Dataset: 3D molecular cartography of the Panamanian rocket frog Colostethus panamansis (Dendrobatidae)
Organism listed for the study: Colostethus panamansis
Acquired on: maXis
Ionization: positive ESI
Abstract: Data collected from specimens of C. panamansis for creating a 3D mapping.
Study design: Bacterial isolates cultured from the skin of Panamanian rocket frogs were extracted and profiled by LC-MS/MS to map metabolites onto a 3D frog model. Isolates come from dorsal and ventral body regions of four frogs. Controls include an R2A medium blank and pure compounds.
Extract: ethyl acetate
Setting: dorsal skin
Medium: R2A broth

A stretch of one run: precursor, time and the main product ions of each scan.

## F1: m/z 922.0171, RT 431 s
294.8704|0.055
603.9431|0.051
621.8054|0.042
644.0182|0.109
789.9792|0.074
922.0092|1.000

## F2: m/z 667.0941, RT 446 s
161.0186|0.019
191.7957|0.022
233.0718|0.018
331.9602|0.023
351.8920|0.021
354.0372|0.030
357.0339|0.021
540.0009|0.114
558.0211|0.022
621.0404|0.019
622.0263|1.000
622.1788|0.022
623.0349|0.143
623.1071|0.020
624.0236|0.028

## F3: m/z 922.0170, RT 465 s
149.0573|0.074
622.0315|0.095
663.6312|0.052
922.0060|1.000

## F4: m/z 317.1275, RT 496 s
105.0331|1.000
149.0587|0.869
150.0613|0.179
166.0645|0.189
170.0560|0.309
178.0590|0.167
178.0781|0.182
179.0335|0.347
182.0553|0.972
192.0862|0.214
194.0565|0.769
195.0632|0.256
197.0795|0.441
209.0780|0.233
219.0592|0.151
221.0775|0.219
235.0909|0.157
263.0899|0.157

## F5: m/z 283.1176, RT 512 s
107.0862|0.034
119.0870|0.048
145.0869|0.037
145.1051|0.041
150.0424|0.041
159.1212|0.046
163.1035|0.034
175.0520|0.041
187.1190|0.048
199.1078|0.047
203.1199|0.046
225.0866|0.040
225.1244|0.033
239.0002|0.037
246.1556|0.041
265.1443|0.382
281.1393|0.116
283.1152|1.000

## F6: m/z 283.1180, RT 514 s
97.0641|0.047
99.0451|0.056
121.0673|0.047
123.0822|0.065
135.0543|0.054
143.0844|0.099
182.9265|0.048
204.9998|0.045
209.8531|0.052
219.1040|0.046
223.1358|0.052
228.1350|0.055
251.0605|0.053
252.9265|0.049
265.1406|1.000
266.1426|0.183
281.1346|0.333
283.1144|0.827

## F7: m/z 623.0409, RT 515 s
269.9377|0.046
287.9495|0.047
289.9438|0.068
329.9578|0.049
331.9518|0.125
333.9474|0.058
351.9580|0.074
353.9539|0.054
393.9680|0.203
413.9724|0.138
415.9711|0.132
455.9865|0.183
457.9801|0.050
475.9916|0.194
477.9888|0.306
540.0040|1.000
541.0071|0.117
558.0166|0.313

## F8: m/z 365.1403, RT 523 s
111.0444|0.100
122.0310|0.112
123.0548|0.112
131.0522|0.103
137.0599|0.217
151.0755|0.106
155.0207|0.107
158.1075|0.149
167.0711|1.000
205.1224|0.106
218.1301|0.131
231.1049|0.108
236.1370|0.110
246.1392|0.104
274.1516|0.115
318.1063|0.106
349.2044|0.132
365.1377|0.438

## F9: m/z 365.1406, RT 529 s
119.0826|0.652
138.0648|0.345
141.0923|0.581
152.0569|0.513
157.0906|0.332
160.9894|0.332
167.0706|1.000
174.9948|0.494
181.0560|0.379
183.0694|0.444
189.1312|0.571
231.0699|0.348
233.1154|0.351
275.1617|0.575
319.1638|0.360
347.1903|0.345
363.1298|0.410
363.1768|0.596

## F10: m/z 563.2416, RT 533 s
209.0475|0.015
227.0595|0.060
245.0713|0.129
263.0792|0.214
264.0862|0.024
267.1583|0.011
281.0911|0.030
285.1306|1.000
286.1342|0.159
287.1379|0.016
301.0933|0.315
302.0978|0.054
319.1066|0.657
320.1100|0.075
321.1116|0.013
323.1467|0.013
337.1154|0.012

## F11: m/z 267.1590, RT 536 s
98.0918|0.012
103.0543|0.016
111.0826|0.013
126.9678|0.014
138.0180|0.012
148.0974|0.013
151.1087|0.014
173.0794|0.012
175.0942|0.013
188.9664|0.014
230.9430|0.013
231.1374|0.014
237.0437|0.012
249.1441|0.177
250.1516|0.024
251.3086|0.013
265.1384|0.033
267.1552|1.000

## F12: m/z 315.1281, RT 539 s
95.0483|0.062
105.0335|1.000
109.0615|0.066
109.0985|0.073
113.0578|0.095
123.1188|0.065
133.0994|0.071
134.9973|0.064
149.0595|0.806
150.0577|0.122
151.0380|0.062
151.1112|0.065
179.1064|0.054
193.0691|0.056
194.0879|0.078
213.0665|0.061
272.1018|0.065
313.1245|0.080

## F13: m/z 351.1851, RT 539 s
99.0446|0.400
101.0597|0.632
108.0922|0.484
133.0963|0.424
149.0640|0.580
169.0497|0.756
170.0553|0.436
205.1299|0.500
211.0914|1.000
224.0925|0.444
231.0609|0.396
247.1539|0.484
259.0795|0.468
296.9677|0.520
333.2108|0.428
349.1176|0.452
349.1570|0.752
349.2074|0.724

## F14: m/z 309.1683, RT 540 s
95.0918|0.081
107.0475|0.070
111.0798|0.073
131.0850|0.164
141.0636|0.081
145.1015|0.082
162.1119|0.072
163.0844|0.083
199.1099|0.080
223.0923|0.091
234.1090|0.067
251.1160|0.075
280.1857|0.067
291.1760|0.078
291.2276|0.078
307.1149|0.096
307.1523|0.288
309.1678|1.000

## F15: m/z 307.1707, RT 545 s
105.0685|0.513
134.1080|0.424
149.0598|0.673
149.1021|0.398
151.1095|0.502
158.9887|0.376
161.0914|0.699
187.1142|1.000
195.0157|0.387
197.1255|0.394
229.0940|0.376
243.0108|0.379
259.0878|0.368
263.0786|0.695
265.1468|0.454
289.1451|0.606
290.1379|0.547
305.1371|0.368

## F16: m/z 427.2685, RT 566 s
109.0655|0.052
110.1060|0.071
139.0719|0.064
155.1060|0.075
163.0782|0.051
181.1201|0.048
183.1062|0.051
197.0783|0.068
205.1224|0.061
209.1234|0.079
219.1335|0.052
227.1257|0.051
267.1229|0.081
375.2204|0.046
407.2096|0.060
425.2261|0.129
425.2499|0.151
427.2657|1.000

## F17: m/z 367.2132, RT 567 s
107.0842|0.123
109.0646|0.197
111.0461|0.114
123.0807|0.110
125.0984|0.131
151.1147|0.104
153.0906|0.119
161.0983|0.226
163.0760|0.103
163.1114|0.121
165.0926|0.142
217.1293|0.140
281.1310|0.105
349.1946|0.175
365.1414|0.312
365.1908|1.000
365.2255|0.279
367.2101|0.781

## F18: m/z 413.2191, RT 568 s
109.0622|0.049
127.1118|0.055
135.0796|0.059
145.1052|0.070
150.0983|0.051
161.0950|0.054
165.0887|0.066
167.1086|0.063
169.0845|0.046
193.1244|0.059
197.0789|0.068
209.1153|0.069
211.0917|0.064
229.1245|0.047
237.1482|0.045
245.1351|0.089
411.1995|0.153
413.2137|1.000

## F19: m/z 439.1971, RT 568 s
95.0819|0.048
111.1181|0.048
189.0904|0.061
195.0660|0.044
209.0747|0.062
211.0923|0.095
215.1138|0.039
233.0790|0.055
245.0778|0.062
249.1464|0.103
326.9466|0.038
371.1869|0.041
404.2010|0.048
419.2446|0.055
421.1809|0.067
436.2361|0.170
437.2472|0.494
439.1948|1.000

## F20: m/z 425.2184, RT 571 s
95.0511|0.062
109.1012|0.084
133.1067|0.060
141.0533|0.078
151.0766|0.109
163.1220|0.064
165.0932|0.128
179.1034|0.093
209.0792|0.138
233.0791|0.063
261.1451|0.062
267.1226|0.092
412.1539|0.062
422.2500|0.067
423.1659|0.071
423.1990|0.267
423.2343|0.293
425.2172|1.000

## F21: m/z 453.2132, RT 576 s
121.0650|0.022
123.0804|0.021
125.1001|0.020
171.1054|0.026
183.1095|0.019
189.1160|0.040
209.0780|0.423
210.0779|0.052
211.0907|0.020
243.1217|0.019
245.1399|0.100
265.1065|0.150
267.1177|0.126
335.1841|0.038
450.2271|0.019
451.2274|0.126
451.2636|0.153
453.2107|1.000

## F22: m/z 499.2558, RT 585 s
97.1035|0.035
125.0970|0.055
127.0751|0.036
163.1120|0.039
167.0715|0.034
175.0706|0.041
189.1093|0.040
209.1168|0.071
215.1334|0.042
233.0836|0.044
241.1245|0.034
245.1373|0.043
255.1187|0.170
267.1224|0.054
279.1572|0.035
311.1478|0.169
497.2450|0.071
499.2499|1.000

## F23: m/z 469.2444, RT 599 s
137.0942|0.044
155.0910|0.051
163.1133|0.052
165.1018|0.043
167.0758|0.054
175.1087|0.040
189.0953|0.052
211.1274|0.050
219.0944|0.041
227.1240|0.069
233.0872|0.078
243.1542|0.046
261.1076|0.387
285.1430|0.052
417.2803|0.059
466.2385|0.081
467.2647|0.141
469.2445|1.000

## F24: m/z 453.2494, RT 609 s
121.0987|0.051
125.0950|0.051
153.0945|0.095
171.1000|0.080
192.1363|0.050
203.1141|0.054
211.0756|0.050
221.0616|0.050
261.1099|1.000
262.1121|0.125
263.1159|0.064
263.1594|0.091
265.1403|0.051
265.1895|0.046
325.1660|0.056
351.2164|0.062
451.2579|0.207
453.2457|0.837

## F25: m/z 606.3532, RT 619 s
119.0859|0.140
161.1366|0.145
171.1017|0.221
189.1169|0.391
213.1134|0.527
213.1653|0.151
227.1271|1.000
228.1292|0.222
245.1343|0.174
365.1419|0.137
383.2052|0.513
397.2182|0.324
401.2160|0.577
415.2307|0.290
416.2364|0.128
553.3116|0.144
603.3156|0.124
604.3488|0.173

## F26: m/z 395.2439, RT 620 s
99.0442|0.073
119.0847|0.063
123.0800|0.070
135.0841|0.051
149.0983|0.097
160.1085|0.043
176.1022|0.055
179.1053|0.056
183.1412|0.053
201.1613|0.052
207.1343|0.048
209.1166|0.090
221.1574|0.074
259.1762|0.086
314.1589|0.045
337.2018|0.062
393.2220|0.176
395.2397|1.000

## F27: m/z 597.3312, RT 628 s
107.0855|0.023
149.0952|0.025
155.1080|0.023
167.1058|0.047
175.1477|0.027
245.1433|0.033
267.1205|0.025
323.2506|0.042
337.1049|0.028
353.1927|0.238
354.1945|0.026
397.2246|0.027
409.2200|0.209
410.2278|0.023
594.3441|0.029
595.3068|0.083
595.3443|0.091
597.3253|1.000

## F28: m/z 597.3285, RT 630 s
109.1029|0.011
147.0795|0.014
153.0907|0.015
165.0927|0.010
171.1028|0.011
189.1106|0.024
211.0950|0.012
245.1359|0.022
267.1671|0.010
287.1728|0.010
323.1775|0.014
353.1938|0.102
354.1961|0.011
409.2203|0.038
455.2221|0.014
594.3296|0.019
595.3334|0.069
597.3246|1.000

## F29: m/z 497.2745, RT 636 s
107.0861|0.111
131.0870|0.111
133.1024|0.179
151.1129|0.095
183.1366|0.095
217.1896|0.162
233.0790|0.114
251.1605|0.099
317.2065|0.240
375.2151|0.232
376.2137|0.110
377.2292|0.536
378.2337|0.193
435.2346|0.141
437.2480|0.734
438.2554|0.215
495.2764|0.324
497.2728|1.000

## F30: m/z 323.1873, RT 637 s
136.0423|0.062
137.0213|0.093
161.0555|0.060
163.1443|0.078
165.0990|0.066
178.0896|0.097
179.0712|0.120
179.0964|0.074
193.1423|0.069
207.1293|0.058
220.1341|0.110
237.1033|0.064
260.1668|0.078
276.1961|0.345
286.1858|0.122
304.1882|1.000
305.1958|0.135
321.2426|0.054

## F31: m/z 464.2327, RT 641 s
105.0342|0.126
107.0856|0.011
109.1380|0.011
119.0869|0.017
125.0966|0.011
149.0594|1.000
150.0619|0.128
167.0708|0.058
195.0958|0.011
207.1013|0.012
235.0961|0.012
249.1135|0.020
255.1698|0.012
418.1909|0.012
461.2305|0.013
461.2814|0.017
462.2894|0.014
462.4139|0.012

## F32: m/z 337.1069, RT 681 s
117.0730|0.066
149.0937|0.079
171.0965|0.070
177.0882|0.058
207.1012|0.058
215.1408|0.062
216.2208|0.068
222.1093|0.087
231.2089|0.067
234.1186|0.054
257.2336|0.077
293.1064|0.065
293.1654|0.058
297.2347|0.060
306.2061|0.113
337.1053|1.000

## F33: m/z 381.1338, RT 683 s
105.0349|0.042
147.1118|0.026
153.0905|0.027
157.1434|0.027
161.1432|0.041
180.1007|0.028
206.1222|0.032
221.1247|0.029
234.1142|0.029
237.2251|0.032
245.2033|0.027
279.1687|0.029
319.2265|0.032
321.1381|0.026
336.2193|0.056
379.1565|0.098
379.2493|0.029
381.1304|1.000

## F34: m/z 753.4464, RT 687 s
107.0844|0.025
365.1355|0.086
366.1337|0.025
511.3388|0.029
513.3518|0.057
572.3578|0.043
573.3681|0.125
574.3808|0.041
631.3831|0.057
633.3950|0.164
634.4033|0.058
691.4020|0.090
692.3984|0.036
693.4139|0.356
694.4155|0.140
695.4198|0.046
751.4238|0.279
753.4401|1.000

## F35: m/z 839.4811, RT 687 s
135.1156|0.031
599.3877|0.025
599.4127|0.023
600.3890|0.027
659.4092|0.051
719.4362|0.096
720.4426|0.054
777.4520|0.069
779.4544|0.194
780.4594|0.110
781.4618|0.042
835.4747|0.025
835.5786|0.030
836.4437|0.025
836.5759|0.049
837.4645|0.212
837.5463|0.091
839.4747|1.000

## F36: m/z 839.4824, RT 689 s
167.1034|0.023
365.1422|0.026
381.1228|0.023
599.4146|0.022
600.3907|0.023
659.4042|0.068
717.4193|0.037
719.4380|0.076
720.4460|0.059
777.4398|0.074
778.4290|0.036
779.4524|0.198
780.4565|0.090
835.5728|0.048
836.5877|0.045
837.4697|0.227
837.5625|0.083
839.4761|1.000

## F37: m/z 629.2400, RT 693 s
105.0309|0.010
149.0612|0.011
163.0756|0.019
164.0790|0.023
189.0166|0.015
243.1040|0.010
261.1097|0.314
262.1122|0.038
263.1145|0.009
287.0880|0.021
409.1250|0.276
410.1274|0.055
411.1244|0.010
449.1565|0.013
507.1989|0.133
508.2027|0.036
627.3936|0.012
629.2345|1.000

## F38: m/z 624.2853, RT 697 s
105.0338|0.110
163.0755|0.591
164.0774|0.054
269.9383|0.017
331.9544|0.018
337.1080|0.022
393.9725|0.050
413.9756|0.023
415.9669|0.017
455.9860|0.032
475.9960|0.039
477.9892|0.039
540.0060|0.138
541.0129|0.023
558.0165|0.038
621.4412|0.020
622.0281|1.000
622.3872|0.048

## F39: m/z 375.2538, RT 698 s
95.0801|0.024
105.0324|0.056
105.0908|0.025
106.0362|0.043
109.1043|0.089
113.0469|0.022
122.1068|0.023
149.0586|0.536
150.0627|0.037
170.1472|0.022
177.0972|0.021
188.0712|0.023
219.1703|0.021
271.2312|0.020
272.9658|0.023
341.2089|0.060
373.2308|0.023
375.2500|1.000

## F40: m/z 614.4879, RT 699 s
109.1009|0.238
115.1098|0.632
117.0912|0.353
121.1001|0.308
133.0863|1.000
149.0604|0.453
153.0904|0.325
163.1087|0.228
173.1545|0.830
191.1613|0.232
193.1933|0.243
201.1612|0.252
295.1558|0.235
315.1902|0.320
321.2389|0.292
337.1008|0.482
611.4090|0.327
612.4054|0.308

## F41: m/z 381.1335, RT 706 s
107.0799|0.016
126.0908|0.027
145.1015|0.016
149.1358|0.014
159.1110|0.014
181.1062|0.013
206.1195|0.024
209.0809|0.023
225.1600|0.037
234.1149|0.032
279.1681|0.019
291.1698|0.037
306.2261|0.017
320.2231|0.015
321.1274|0.013
321.2433|0.017
336.2298|0.072
381.1306|1.000

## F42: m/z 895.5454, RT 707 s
454.4064|0.030
655.4587|0.024
713.4686|0.033
715.4821|0.044
716.4703|0.033
773.5009|0.028
775.5005|0.076
776.4974|0.054
833.5015|0.076
834.4971|0.028
835.5158|0.186
836.5312|0.063
837.5208|0.038
891.5082|0.044
891.5536|0.030
892.5182|0.052
893.5228|0.377
895.5381|1.000

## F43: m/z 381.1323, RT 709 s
100.0764|0.013
126.0668|0.015
172.1195|0.016
180.1045|0.016
181.1159|0.014
195.0943|0.030
203.1593|0.016
204.1291|0.015
233.0841|0.014
235.1497|0.017
237.2236|0.014
279.1761|0.018
291.1706|0.039
336.2262|0.061
337.2324|0.027
365.2365|0.019
379.2553|0.021
381.1309|1.000

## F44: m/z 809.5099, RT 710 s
149.1352|0.026
627.4286|0.036
629.4342|0.061
630.4382|0.055
687.4550|0.044
688.4472|0.029
689.4603|0.119
690.4675|0.060
691.4569|0.022
747.4599|0.122
748.4719|0.060
749.4832|0.227
750.4888|0.114
751.4842|0.028
805.4688|0.039
806.5018|0.049
807.4874|0.356
809.5034|1.000

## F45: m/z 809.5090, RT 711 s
337.1111|0.023
569.4130|0.033
627.4211|0.032
629.4400|0.067
630.4627|0.020
687.4393|0.056
688.4468|0.021
689.4606|0.150
690.4698|0.083
747.4645|0.098
748.4658|0.102
749.4762|0.215
750.4811|0.103
751.4246|0.021
751.5055|0.035
806.4727|0.049
807.4877|0.359
809.5021|1.000

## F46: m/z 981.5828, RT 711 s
121.1034|0.026
131.0861|0.024
450.3213|0.017
857.4831|0.017
859.5060|0.026
861.5240|0.059
862.5317|0.037
919.5347|0.026
920.5495|0.041
921.4668|0.033
921.5555|0.120
922.5490|0.090
923.5656|0.030
977.5595|0.028
978.5435|0.028
978.6409|0.019
979.5581|0.307
981.5743|1.000

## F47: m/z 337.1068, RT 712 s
105.0389|0.053
107.0858|0.118
124.0743|0.044
125.1006|0.040
207.1706|0.049
218.1855|0.044
219.1279|0.050
229.0100|0.102
235.1483|0.039
245.0322|0.070
277.2148|0.053
284.1482|0.050
290.2219|0.061
292.1466|0.081
310.1994|0.043
319.2469|0.070
335.3457|0.052
337.1098|1.000

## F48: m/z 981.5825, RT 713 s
159.1160|0.017
199.1491|0.016
319.2198|0.017
426.3247|0.016
540.4458|0.017
543.3788|0.015
801.4922|0.019
861.5216|0.043
862.5359|0.026
919.5438|0.051
920.5430|0.035
921.5610|0.117
922.5612|0.058
977.5536|0.030
978.5402|0.040
978.6115|0.019
979.5599|0.328
981.5715|1.000

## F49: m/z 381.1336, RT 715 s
149.0624|0.018
185.1385|0.014
199.1690|0.020
234.1063|0.033
263.1390|0.022
263.1780|0.018
264.1848|0.014
265.1481|0.015
277.1491|0.025
291.1682|0.069
292.1738|0.039
293.1897|0.018
295.0995|0.014
318.2173|0.015
336.2273|0.073
343.2215|0.014
379.2497|0.021
381.1301|1.000

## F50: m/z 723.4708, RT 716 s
481.3669|0.029
483.3830|0.034
484.3877|0.033
541.3895|0.069
542.3844|0.030
543.3965|0.085
544.4078|0.066
601.4084|0.093
602.4039|0.036
603.4182|0.234
604.4207|0.080
661.4269|0.232
662.4350|0.077
663.4387|0.386
664.4473|0.117
720.4210|0.040
721.4513|0.406
723.4641|1.000

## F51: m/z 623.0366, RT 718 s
331.9530|0.132
337.1020|0.112
393.9694|0.168
413.9733|0.156
415.9725|0.104
455.9832|0.212
475.9930|0.214
477.9875|0.363
540.0074|0.798
541.0051|0.152
558.0116|0.387
559.0152|0.094
561.3435|0.237
563.3568|0.119
620.4401|0.092
621.3609|0.348
621.4089|0.119
623.0285|1.000

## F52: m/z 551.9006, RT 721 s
175.1325|0.156
223.0642|0.646
225.0434|0.217
255.2290|0.206
281.0518|0.104
285.0113|0.280
299.0620|0.554
300.0680|0.106
303.0222|0.124
313.2063|0.079
355.0689|1.000
356.0703|0.301
371.1058|0.275
373.0904|0.109
489.3580|0.091
491.3332|0.105
549.3776|0.228
550.3738|0.116

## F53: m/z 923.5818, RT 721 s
173.1569|0.029
203.1778|0.028
741.4861|0.031
743.5008|0.038
801.5102|0.037
801.5510|0.028
802.5250|0.046
803.5222|0.078
861.5364|0.117
862.5340|0.038
863.5531|0.171
864.5658|0.072
865.5616|0.033
919.5189|0.039
919.5572|0.044
920.5402|0.083
921.5522|0.434
923.5768|1.000

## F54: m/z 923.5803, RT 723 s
133.0911|0.031
623.4561|0.032
743.4968|0.054
803.5298|0.059
803.6043|0.031
804.5484|0.061
861.5355|0.122
862.5531|0.041
863.5496|0.201
864.5566|0.111
865.4622|0.052
865.6058|0.040
919.5309|0.045
920.5701|0.054
920.6515|0.034
921.4696|0.080
921.5555|0.347
923.5712|1.000

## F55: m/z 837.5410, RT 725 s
456.4200|0.021
595.4231|0.034
597.4446|0.029
657.4604|0.050
658.4676|0.023
715.4781|0.053
716.4780|0.030
717.4925|0.067
718.4880|0.039
774.4806|0.026
775.5072|0.062
776.4967|0.063
777.5052|0.199
778.5060|0.063
833.5098|0.048
834.4991|0.030
835.5114|0.408
837.5291|1.000

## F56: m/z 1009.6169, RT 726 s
135.1183|0.096
176.1736|0.097
474.8187|0.088
827.5317|0.119
829.5371|0.134
887.5494|0.137
889.6035|0.099
890.5801|0.097
947.5656|0.245
948.5573|0.134
949.4107|0.117
949.5844|0.523
950.5889|0.231
951.5869|0.154
1005.6194|0.184
1006.6289|0.127
1007.5740|1.000
1007.6328|0.689

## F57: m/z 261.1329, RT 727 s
105.0704|0.052
110.0685|0.065
111.0784|0.056
120.0824|0.051
123.0800|0.130
189.0914|0.076
212.1139|0.061
216.1732|0.051
222.1024|0.049
261.1319|1.000

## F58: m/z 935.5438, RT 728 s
183.1389|0.041
189.1648|0.052
190.1807|0.042
493.4003|0.060
494.4179|0.053
495.3975|0.046
815.4943|0.087
817.5032|0.075
817.5661|0.042
875.5042|0.171
876.5322|0.111
877.5228|0.058
931.6284|0.049
933.4780|0.054
933.5159|0.043
933.5770|0.065
933.6459|0.065
935.5323|1.000

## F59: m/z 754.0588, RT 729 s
115.1108|0.192
173.1528|0.329
174.1554|0.059
175.1340|0.096
185.1322|0.063
214.1543|0.099
231.1967|0.219
233.1727|0.073
289.2363|0.064
311.2988|0.061
371.2312|0.054
429.2929|0.046
690.4595|0.066
691.4587|0.135
692.4737|0.056
750.4818|0.103
751.4918|1.000
752.4949|0.568

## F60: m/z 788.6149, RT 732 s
115.1122|0.309
173.1546|1.000
174.1556|0.113
231.1951|0.162
233.1736|0.114
243.2036|0.144
260.2377|0.112
261.2419|0.106
278.2513|0.196
328.3198|0.149
374.3038|0.102
449.3091|0.099
590.5513|0.121
608.5652|0.183
609.5568|0.149
626.5715|0.103
785.5160|0.126
788.6117|0.276

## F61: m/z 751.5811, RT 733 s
115.1120|0.254
117.0912|0.250
173.1544|0.683
174.1525|0.093
175.1327|0.129
185.1370|0.105
231.1947|0.333
233.1775|0.120
289.2378|0.085
435.2169|0.080
629.4335|0.083
631.4587|0.101
689.4594|0.149
690.4544|0.070
691.4749|0.175
692.4722|0.100
748.4665|0.129
749.4766|1.000

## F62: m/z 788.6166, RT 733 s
115.1125|0.375
117.0898|0.279
173.1522|1.000
174.1551|0.084
175.1336|0.097
231.1946|0.240
233.1725|0.091
260.2328|0.097
269.2469|0.065
280.2609|0.079
289.2355|0.134
570.5143|0.068
588.5396|0.060
589.5377|0.086
608.5519|0.094
609.5644|0.121
626.5603|0.071
731.4744|0.069

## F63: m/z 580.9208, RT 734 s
115.0722|0.218
117.0908|1.000
143.1067|0.339
175.1316|0.723
233.1697|0.710
282.2798|0.267
291.2224|0.219
337.1038|0.230
389.2481|0.369
447.2947|0.252
459.3412|0.352
505.3262|0.252
519.3692|0.235
521.3341|0.450
521.3890|0.380
561.3678|0.257
578.4034|0.491
579.3848|0.766

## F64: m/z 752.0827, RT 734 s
115.1134|0.322
117.0914|0.256
173.1540|1.000
174.1559|0.178
175.1318|0.259
185.1338|0.274
214.1592|0.117
231.1943|0.561
233.1735|0.214
289.2353|0.168
309.2248|0.103
631.4500|0.113
689.4700|0.106
690.4693|0.109
691.4732|0.235
692.4747|0.141
749.4776|0.966
750.4822|0.639

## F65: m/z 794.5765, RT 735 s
283.2617|0.015
297.2770|0.019
318.7957|0.012
365.1308|0.039
377.2375|0.015
449.3011|0.012
461.3221|0.013
675.4789|0.014
731.4615|0.020
733.4111|0.012
733.4792|0.012
735.5052|0.024
791.4850|0.024
791.5511|0.021
792.4100|0.013
792.4868|0.017
792.5694|0.021
794.5653|1.000

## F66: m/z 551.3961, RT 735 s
133.0869|0.110
155.1061|0.091
183.0985|0.120
237.1113|0.123
255.1545|0.107
261.1161|0.107
429.3299|0.493
431.3090|0.246
431.3502|0.522
432.3113|0.094
432.3444|0.116
489.3548|0.548
490.3572|0.272
491.3690|0.920
492.3688|0.363
548.3640|0.272
548.4043|0.126
549.3765|1.000

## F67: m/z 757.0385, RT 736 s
115.1112|0.194
173.1531|0.481
174.1594|0.071
175.1316|0.151
185.1287|0.097
214.1568|0.103
231.1931|0.127
301.2155|0.071
429.2841|0.083
441.3719|0.107
501.3909|0.092
753.4581|0.108
753.4993|0.106
754.0399|0.095
754.4614|0.088
754.5472|0.152
755.0510|0.083
757.0301|1.000

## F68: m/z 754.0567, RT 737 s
115.1121|0.164
117.0929|0.127
173.1536|0.643
174.1593|0.118
175.1343|0.164
185.1334|0.072
214.1562|0.094
231.1961|0.249
233.1728|0.131
243.1757|0.060
289.2363|0.142
347.2808|0.060
691.4807|0.145
692.4789|0.070
750.4863|0.081
751.4975|1.000
752.5028|0.406
754.0519|0.069

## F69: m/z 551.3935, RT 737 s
125.0673|0.056
135.1134|0.067
235.1280|0.061
353.1834|0.087
429.2880|0.062
429.3337|0.336
430.3368|0.106
431.3491|0.202
432.3533|0.124
489.3592|0.397
490.3594|0.076
491.3675|0.294
492.3263|0.111
492.3770|0.112
548.3533|0.171
548.4282|0.068
549.3743|0.727
551.3887|1.000

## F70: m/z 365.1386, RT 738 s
95.0866|0.030
97.0981|0.046
125.0976|0.065
164.0790|0.028
177.1254|0.025
191.1461|0.033
191.1794|0.029
207.1331|0.039
230.0521|0.027
238.1059|0.035
243.0965|0.105
244.1057|0.029
245.1278|0.027
332.2189|0.026
347.1788|0.030
363.1574|0.059
363.2908|0.051
365.1375|1.000

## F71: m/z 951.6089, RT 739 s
161.1366|0.036
285.1324|0.027
477.3560|0.044
509.4720|0.030
529.4290|0.027
769.4879|0.029
771.5240|0.045
829.5445|0.030
831.5646|0.077
832.5528|0.029
889.5654|0.101
891.5778|0.136
892.5816|0.097
893.5960|0.028
947.5644|0.063
948.5651|0.075
949.5868|0.411
951.5989|1.000

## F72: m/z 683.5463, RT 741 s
133.0851|0.038
193.1199|0.037
337.1006|0.050
338.1093|0.033
347.2570|0.026
353.2674|1.000
354.2710|0.141
365.1326|0.079
366.1364|0.073
367.1448|0.034
427.2007|0.029
495.2619|0.030
591.2422|0.025
620.4222|0.030
680.4384|0.146
680.9321|0.066
681.2770|0.065
681.4488|0.117

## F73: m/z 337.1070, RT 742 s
97.0628|0.068
123.0933|0.050
137.0553|0.073
137.1241|0.058
153.0875|0.051
162.0341|0.046
193.0834|0.058
224.1272|0.049
256.2256|0.046
277.1338|0.049
279.1234|0.083
282.1033|0.047
290.2203|0.063
293.1830|0.068
335.1519|0.046
335.1815|0.077
335.3436|0.092
337.1024|1.000

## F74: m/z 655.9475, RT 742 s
117.0921|0.141
133.0875|0.699
144.0772|0.159
177.1124|1.000
188.1049|0.324
197.2269|0.147
221.1412|0.295
283.1706|0.266
285.2787|0.282
289.1562|0.147
329.3061|0.239
333.1926|0.169
337.1053|0.262
338.1068|0.335
377.2109|0.234
401.3741|0.354
419.2333|0.139
653.4404|0.316
